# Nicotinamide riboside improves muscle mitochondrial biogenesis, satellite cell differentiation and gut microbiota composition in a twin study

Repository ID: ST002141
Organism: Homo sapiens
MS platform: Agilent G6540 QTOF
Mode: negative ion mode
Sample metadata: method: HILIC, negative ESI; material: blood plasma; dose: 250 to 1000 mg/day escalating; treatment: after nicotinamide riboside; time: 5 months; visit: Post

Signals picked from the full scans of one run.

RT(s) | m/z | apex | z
211 | 259.003 | 8.3e2 | -
212 | 464.999 | 1.2e3 | -
212 | 488.995 | 1.2e3 | -
212 | 580.989 | 1.2e3 | -
212 | 574.998 | 1.1e3 | -
212 | 476.996 | 1.0e3 | -
212 | 681.000 | 9.3e2 | -
212 | 731.002 | 8.3e2 | -
213 | 256.987 | 9.9e2 | -
213 | 753.000 | 8.2e2 | -
213 | 599.005 | 8.2e2 | -
213 | 394.994 | 1.1e3 | -
213 | 622.999 | 1.0e3 | -
213 | 571.000 | 9.7e2 | -
213 | 663.003 | 9.4e2 | -
213 | 342.991 | 9.0e2 | -
213 | 559.002 | 8.5e2 | -
214 | 516.997 | 1.2e3 | -
214 | 436.998 | 1.0e3 | -
214 | 737.003 | 9.8e2 | -
214 | 282.996 | 8.7e2 | -
214 | 799.000 | 8.6e2 | -
214 | 452.997 | 1.2e3 | -
214 | 348.997 | 1.0e3 | -
214 | 378.996 | 9.7e2 | -
214 | 791.002 | 8.5e2 | -
214 | 230.991 | 8.2e2 | -
215 | 306.995 | 1.1e3 | -
215 | 520.997 | 1.1e3 | -
215 | 470.996 | 1.0e3 | -
215 | 697.003 | 1.0e3 | -
215 | 124.991 | 8.8e2 | -
215 | 542.991 | 8.7e2 | -
215 | 312.990 | 8.5e2 | -
216 | 510.999 | 1.2e3 | -
216 | 474.995 | 1.2e3 | -
216 | 729.002 | 8.9e2 | -
216 | 236.981 | 8.4e2 | -
216 | 297.000 | 1.0e3 | -
216 | 322.994 | 9.8e2 | -
216 | 686.999 | 9.6e2 | -
216 | 683.005 | 9.5e2 | -
216 | 558.993 | 9.5e2 | -
216 | 628.997 | 8.9e2 | -
216 | 494.999 | 8.7e2 | -
217 | 715.000 | 1.2e3 | -
217 | 292.990 | 9.9e2 | -
217 | 634.999 | 9.5e2 | -
217 | 449.000 | 9.2e2 | -
217 | 557.001 | 9.0e2 | -
217 | 424.994 | 1.2e3 | -
217 | 566.995 | 1.1e3 | -
218 | 276.992 | 1.3e3 | -
218 | 555.002 | 1.1e3 | -
218 | 457.000 | 9.8e2 | -
218 | 777.013 | 9.7e2 | -
218 | 587.007 | 9.0e2 | -
218 | 979.003 | 8.8e2 | -
218 | 593.005 | 8.4e2 | -
218 | 644.989 | 8.4e2 | -
219 | 657.001 | 1.0e3 | -
219 | 398.999 | 9.7e2 | -
219 | 869.005 | 9.1e2 | -
219 | 502.993 | 9.0e2 | -
219 | 567.003 | 1.1e3 | -
219 | 637.003 | 1.0e3 | -
219 | 528.994 | 9.3e2 | -
219 | 582.990 | 8.6e2 | -
219 | 773.006 | 8.4e2 | -
219 | 646.993 | 8.3e2 | -
219 | 364.990 | 8.2e2 | -
220 | 967.005 | 1.2e3 | -
220 | 452.992 | 1.1e3 | -
220 | 672.995 | 9.3e2 | -
220 | 252.989 | 9.2e2 | -
220 | 338.995 | 9.1e2 | -
220 | 695.004 | 8.8e2 | -
220 | 769.003 | 8.5e2 | -
220 | 699.003 | 8.5e2 | -
220 | 330.994 | 8.3e2 | -
221 | 775.004 | 1.0e3 | -
221 | 711.002 | 9.0e2 | -
221 | 777.003 | 8.7e2 | -
221 | 228.991 | 8.5e2 | -
221 | 456.994 | 1.3e3 | -
221 | 565.000 | 1.3e3 | -
221 | 480.999 | 1.2e3 | -
221 | 482.997 | 1.1e3 | -
221 | 659.000 | 1.0e3 | -
221 | 392.994 | 9.2e2 | -
221 | 709.003 | 8.9e2 | -
221 | 645.001 | 8.6e2 | -
221 | 790.993 | 8.4e2 | -
222 | 479.002 | 1.1e3 | -
222 | 428.996 | 9.2e2 | -
222 | 370.999 | 8.9e2 | -
222 | 396.994 | 1.3e3 | -
222 | 418.990 | 1.1e3 | -
222 | 639.000 | 1.1e3 | -
222 | 629.003 | 9.4e2 | -
222 | 710.993 | 9.2e2 | -
222 | 312.994 | 8.8e2 | -
222 | 512.994 | 8.8e2 | -
223 | 318.986 | 1.2e3 | -
223 | 372.997 | 1.1e3 | -
223 | 352.994 | 1.0e3 | -
223 | 662.996 | 1.0e3 | -
223 | 535.002 | 8.9e2 | -
224 | 431.000 | 1.1e3 | -
224 | 460.993 | 9.4e2 | -
224 | 570.996 | 9.4e2 | -
224 | 487.000 | 9.3e2 | -
224 | 618.993 | 8.7e2 | -
224 | 414.997 | 1.3e3 | -
224 | 316.992 | 1.2e3 | -
224 | 394.987 | 1.1e3 | -
224 | 887.011 | 8.2e2 | -
225 | 482.999 | 1.2e3 | -
225 | 633.004 | 1.2e3 | -
225 | 438.997 | 1.2e3 | -
225 | 532.998 | 1.0e3 | -
225 | 514.996 | 1.0e3 | -
225 | 384.993 | 1.0e3 | -
225 | 773.013 | 9.3e2 | -
225 | 679.006 | 9.3e2 | -
225 | 751.003 | 8.6e2 | -
225 | 524.989 | 8.3e2 | -
225 | 402.996 | 1.1e3 | -
225 | 444.992 | 1.1e3 | -
225 | 362.999 | 1.0e3 | -
225 | 348.993 | 1.0e3 | -
225 | 336.989 | 9.4e2 | -
225 | 583.001 | 9.1e2 | -
225 | 729.006 | 9.0e2 | -
225 | 682.995 | 8.8e2 | -
225 | 631.002 | 8.4e2 | -
226 | 426.992 | 1.3e3 | -
226 | 410.994 | 1.1e3 | -
226 | 466.991 | 9.9e2 | -
226 | 634.996 | 9.4e2 | -
226 | 614.995 | 9.0e2 | -
226 | 240.988 | 8.9e2 | -
226 | 242.988 | 8.8e2 | -
226 | 801.003 | 8.7e2 | -
227 | 544.998 | 9.3e2 | -
227 | 747.003 | 8.6e2 | -
227 | 576.998 | 1.0e3 | -
227 | 623.005 | 9.9e2 | -
227 | 516.992 | 9.3e2 | -
227 | 330.999 | 8.6e2 | -
228 | 619.000 | 1.0e3 | -
228 | 498.992 | 1.0e3 | -
228 | 380.998 | 1.0e3 | -
228 | 725.001 | 9.7e2 | -
228 | 554.994 | 9.3e2 | -
228 | 719.001 | 9.1e2 | -
228 | 605.002 | 9.0e2 | -
228 | 304.987 | 8.9e2 | -
228 | 761.002 | 8.6e2 | -
228 | 596.997 | 1.2e3 | -
228 | 334.992 | 1.2e3 | -
228 | 455.000 | 1.1e3 | -
228 | 723.004 | 1.0e3 | -
228 | 694.994 | 9.6e2 | -
228 | 556.994 | 9.3e2 | -
228 | 791.001 | 9.0e2 | -
228 | 526.992 | 8.9e2 | -
228 | 600.995 | 8.6e2 | -
229 | 521.000 | 1.2e3 | -
229 | 649.000 | 1.0e3 | -
229 | 616.999 | 1.0e3 | -
229 | 274.994 | 1.0e3 | -
229 | 332.999 | 9.7e2 | -
229 | 663.001 | 9.5e2 | -
229 | 670.999 | 8.5e2 | -
230 | 416.998 | 1.2e3 | -
230 | 653.001 | 8.9e2 | -
230 | 348.992 | 8.5e2 | -
230 | 388.996 | 1.1e3 | -
230 | 344.988 | 1.1e3 | -
230 | 584.997 | 1.0e3 | -
230 | 552.998 | 9.5e2 | -
230 | 367.001 | 9.5e2 | -
230 | 631.003 | 8.6e2 | -
230 | 729.007 | 8.4e2 | -
230 | 767.003 | 8.2e2 | -
231 | 404.994 | 1.1e3 | -
231 | 262.995 | 1.1e3 | -
231 | 538.997 | 1.0e3 | -
231 | 515.001 | 9.8e2 | -
231 | 707.000 | 9.2e2 | -
231 | 737.007 | 8.8e2 | -
231 | 777.010 | 8.5e2 | -
232 | 392.990 | 1.0e3 | -
232 | 368.995 | 1.0e3 | -
232 | 679.000 | 9.4e2 | -
232 | 494.991 | 9.3e2 | -
232 | 480.990 | 9.3e2 | -
232 | 370.995 | 8.3e2 | -
232 | 458.994 | 1.3e3 | -
232 | 526.997 | 1.0e3 | -
232 | 755.006 | 9.3e2 | -
232 | 412.994 | 9.1e2 | -
232 | 296.996 | 8.8e2 | -
233 | 230.989 | 1.2e3 | -
233 | 424.997 | 9.4e2 | -
233 | 675.001 | 9.4e2 | -
233 | 721.003 | 9.2e2 | -
233 | 632.993 | 9.1e2 | -
233 | 362.988 | 9.0e2 | -
233 | 309.000 | 1.3e3 | -
233 | 537.001 | 1.1e3 | -
233 | 424.991 | 1.1e3 | -
233 | 280.987 | 1.1e3 | -
233 | 236.979 | 1.0e3 | -
233 | 606.999 | 1.0e3 | -
234 | 627.006 | 1.0e3 | -
234 | 610.997 | 1.0e3 | -
234 | 420.998 | 9.4e2 | -
234 | 306.993 | 8.7e2 | -
234 | 118.993 | 8.5e2 | -
234 | 342.995 | 8.2e2 | -
235 | 484.997 | 1.3e3 | -
235 | 338.993 | 1.2e3 | -
235 | 436.995 | 1.1e3 | -
235 | 614.998 | 1.0e3 | -
235 | 298.995 | 9.8e2 | -
235 | 460.996 | 9.5e2 | -
235 | 360.995 | 8.8e2 | -
235 | 693.001 | 8.5e2 | -
235 | 509.000 | 1.0e3 | -
235 | 240.993 | 9.6e2 | -
235 | 643.003 | 8.8e2 | -
235 | 380.993 | 8.3e2 | -
236 | 548.999 | 1.2e3 | -
236 | 402.997 | 1.1e3 | -
236 | 1033.992 | 1.0e3 | -
236 | 480.998 | 9.9e2 | -
236 | 312.993 | 9.8e2 | -
236 | 620.996 | 9.3e2 | -
236 | 640.990 | 9.2e2 | -
236 | 707.005 | 8.3e2 | -
236 | 507.000 | 8.3e2 | -
236 | 540.992 | 1.2e3 | -
236 | 665.002 | 9.3e2 | -
236 | 600.996 | 9.1e2 | -
236 | 743.005 | 9.1e2 | -
236 | 798.997 | 8.4e2 | -
237 | 464.997 | 1.2e3 | -
237 | 394.991 | 1.1e3 | -
237 | 372.995 | 1.1e3 | -
237 | 528.999 | 9.8e2 | -
237 | 334.988 | 9.0e2 | -
237 | 252.992 | 8.9e2 | -
238 | 582.998 | 1.1e3 | -
238 | 492.997 | 9.4e2 | -
238 | 304.992 | 8.8e2 | -
238 | 805.005 | 8.5e2 | -
238 | 422.997 | 1.2e3 | -
238 | 676.999 | 1.0e3 | -
238 | 652.997 | 9.0e2 | -
238 | 628.995 | 8.2e2 | -
238 | 650.997 | 8.1e2 | -
239 | 627.000 | 9.6e2 | -
239 | 684.996 | 9.1e2 | -
239 | 861.007 | 8.9e2 | -
239 | 796.997 | 8.3e2 | -
239 | 384.999 | 8.2e2 | -
239 | 538.994 | 1.2e3 | -
239 | 574.995 | 1.1e3 | -
239 | 314.990 | 1.1e3 | -
239 | 316.992 | 1.0e3 | -
239 | 362.991 | 8.2e2 | -
240 | 446.989 | 9.6e2 | -
240 | 736.998 | 9.2e2 | -
240 | 783.005 | 8.5e2 | -
240 | 548.992 | 8.4e2 | -
240 | 749.005 | 8.3e2 | -
241 | 732.996 | 1.0e3 | -
241 | 474.989 | 9.5e2 | -
241 | 727.004 | 9.1e2 | -
241 | 741.001 | 9.1e2 | -
241 | 306.998 | 9.1e2 | -
241 | 280.985 | 8.9e2 | -
241 | 513.000 | 1.2e3 | -
241 | 546.994 | 1.2e3 | -
241 | 859.007 | 1.2e3 | -
241 | 346.996 | 1.1e3 | -
241 | 478.997 | 1.1e3 | -
241 | 590.990 | 9.6e2 | -
241 | 594.991 | 8.8e2 | -
241 | 759.001 | 8.5e2 | -
241 | 170.944 | 8.3e2 | -
241 | 919.014 | 8.3e2 | -
242 | 344.983 | 1.2e3 | -
242 | 552.990 | 1.2e3 | -
242 | 717.000 | 1.1e3 | -
242 | 674.996 | 9.2e2 | -
242 | 164.071 | 9.1e2 | -
242 | 442.989 | 8.2e2 | -
243 | 612.999 | 1.3e3 | -
243 | 510.997 | 1.1e3 | -
243 | 416.996 | 1.1e3 | -
243 | 476.994 | 1.1e3 | -
243 | 334.993 | 1.1e3 | -
243 | 534.999 | 1.0e3 | -
243 | 671.001 | 9.9e2 | -
243 | 404.994 | 9.7e2 | -
243 | 702.998 | 9.7e2 | -
243 | 436.998 | 9.0e2 | -
243 | 562.998 | 1.2e3 | -
243 | 318.988 | 1.1e3 | -
243 | 648.998 | 1.1e3 | -
243 | 322.992 | 1.1e3 | -
243 | 725.002 | 1.0e3 | -
243 | 666.997 | 1.0e3 | -
243 | 544.993 | 9.8e2 | -
243 | 813.004 | 9.7e2 | -
243 | 883.007 | 9.0e2 | -
243 | 791.004 | 8.9e2 | -
244 | 384.991 | 1.2e3 | -
244 | 567.000 | 1.2e3 | -
244 | 745.000 | 1.1e3 | -
244 | 420.995 | 1.1e3 | -
244 | 855.005 | 1.1e3 | -
244 | 686.999 | 1.0e3 | -
244 | 584.996 | 1.0e3 | -
244 | 677.007 | 9.8e2 | -
244 | 304.995 | 9.4e2 | -
244 | 673.000 | 8.9e2 | -
244 | 470.999 | 1.1e3 | -
244 | 518.996 | 1.0e3 | -
244 | 569.002 | 1.0e3 | -
244 | 398.997 | 9.9e2 | -
244 | 382.998 | 9.7e2 | -
244 | 338.995 | 9.4e2 | -
244 | 765.011 | 8.5e2 | -
244 | 843.006 | 8.5e2 | -
244 | 761.009 | 8.1e2 | -
245 | 450.994 | 1.3e3 | -
245 | 226.994 | 1.2e3 | -
245 | 579.002 | 1.2e3 | -
245 | 480.993 | 1.1e3 | -
245 | 254.989 | 1.1e3 | -
245 | 647.001 | 1.0e3 | -
245 | 336.989 | 9.6e2 | -
245 | 885.010 | 8.9e2 | -
246 | 494.990 | 1.1e3 | -
246 | 467.000 | 1.1e3 | -
246 | 620.995 | 1.1e3 | -
246 | 650.994 | 9.4e2 | -
246 | 426.997 | 9.0e2 | -
246 | 296.998 | 8.5e2 | -
246 | 252.992 | 8.4e2 | -
246 | 700.999 | 8.1e2 | -
246 | 532.997 | 1.3e3 | -
246 | 423.002 | 1.1e3 | -
246 | 754.997 | 1.0e3 | -
246 | 320.996 | 9.8e2 | -
246 | 771.006 | 9.1e2 | -
246 | 837.000 | 8.8e2 | -
246 | 775.004 | 8.8e2 | -
246 | 316.986 | 8.5e2 | -
246 | 616.997 | 8.2e2 | -
246 | 881.006 | 8.2e2 | -
247 | 622.999 | 1.3e3 | -
247 | 438.995 | 1.2e3 | -
247 | 414.996 | 1.1e3 | -
247 | 230.987 | 1.0e3 | -
247 | 494.999 | 9.5e2 | -
247 | 763.005 | 9.4e2 | -
247 | 770.993 | 8.4e2 | -
247 | 564.997 | 1.2e3 | -
247 | 593.003 | 1.0e3 | -
247 | 242.990 | 9.8e2 | -
247 | 785.007 | 9.4e2 | -
247 | 307.000 | 9.2e2 | -
248 | 332.999 | 1.2e3 | -
248 | 733.012 | 1.0e3 | -
248 | 617.014 | 9.8e2 | -
248 | 907.009 | 8.8e2 | -
248 | 348.993 | 8.6e2 | -
249 | 418.998 | 1.3e3 | -
249 | 614.999 | 1.1e3 | -
249 | 454.995 | 1.1e3 | -
249 | 511.002 | 1.1e3 | -
249 | 340.997 | 9.9e2 | -
249 | 737.010 | 9.8e2 | -
249 | 474.994 | 9.7e2 | -
249 | 707.008 | 9.6e2 | -
249 | 775.009 | 9.5e2 | -
249 | 629.001 | 9.1e2 | -
249 | 703.006 | 9.0e2 | -
249 | 879.005 | 8.5e2 | -
249 | 767.011 | 8.4e2 | -
249 | 468.993 | 1.2e3 | -
249 | 372.999 | 1.2e3 | -
249 | 528.994 | 1.1e3 | -
249 | 130.088 | 1.1e3 | -
249 | 597.001 | 1.1e3 | -
